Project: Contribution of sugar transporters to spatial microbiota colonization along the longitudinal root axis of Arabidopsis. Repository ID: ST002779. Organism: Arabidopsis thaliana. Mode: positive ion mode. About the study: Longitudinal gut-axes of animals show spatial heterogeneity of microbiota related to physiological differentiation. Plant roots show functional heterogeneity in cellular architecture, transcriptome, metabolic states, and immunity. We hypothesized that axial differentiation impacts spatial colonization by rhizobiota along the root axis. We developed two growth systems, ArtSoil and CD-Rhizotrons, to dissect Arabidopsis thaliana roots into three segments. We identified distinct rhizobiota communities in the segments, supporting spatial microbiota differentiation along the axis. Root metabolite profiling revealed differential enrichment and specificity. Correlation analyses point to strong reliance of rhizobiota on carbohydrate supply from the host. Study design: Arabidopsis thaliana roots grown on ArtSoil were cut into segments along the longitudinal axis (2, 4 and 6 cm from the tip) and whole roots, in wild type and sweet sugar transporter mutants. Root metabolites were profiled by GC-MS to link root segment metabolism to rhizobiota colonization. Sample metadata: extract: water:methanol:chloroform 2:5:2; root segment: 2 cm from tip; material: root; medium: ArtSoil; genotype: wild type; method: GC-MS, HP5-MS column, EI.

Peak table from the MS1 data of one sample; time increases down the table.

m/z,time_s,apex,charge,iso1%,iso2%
72.040,807,5.9e3,-,-,-
332.163,807,4.9e3,-,-,-
69.031,807,4.7e3,-,-,-
141.070,807,4.2e3,-,-,-
128.063,807,3.5e3,-,-,-
183.053,807,3.5e3,-,-,-
67.055,807,2.9e3,-,-,-
190.085,807,2.9e3,-,-,-
109.033,807,2.8e3,-,-,-
126.019,807,2.8e3,-,-,-
185.060,807,2.7e3,-,-,-
220.086,807,2.3e4,-,-,-
243.110,807,1.8e4,-,-,-
113.043,807,1.8e4,-,-,-
345.142,807,1.8e4,1,32,-
317.146,807,1.6e4,-,-,-
318.152,807,1.6e4,-,-,-
163.065,807,1.6e4,1,19,11
221.087,807,1.6e4,1,23,-
117.038,807,1.4e4,-,-,-
103.058,807,1.2e4,1,13,-
150.053,807,1.1e4,-,-,-
255.091,807,1.1e4,-,-,-
435.192,807,1.1e4,-,-,-
189.082,807,1.1e4,-,-,-
204.100,807,1.0e4,-,-,-
151.039,807,1.0e4,-,-,-
155.056,807,1.0e4,-,-,-
319.141,807,9.7e3,1,36,-
291.129,807,9.7e3,-,-,-
271.120,807,9.2e3,-,-,-
360.163,807,9.2e3,-,-,-
89.043,807,9.1e3,1,12,-
81.035,807,8.2e3,-,-,-
101.042,807,8.1e3,-,-,-
205.103,807,7.7e3,1,20,-
207.037,807,7.5e3,-,-,-
177.077,807,7.4e3,1,17,14
99.030,807,7.1e3,-,-,-
61.012,807,6.7e3,1,11,-
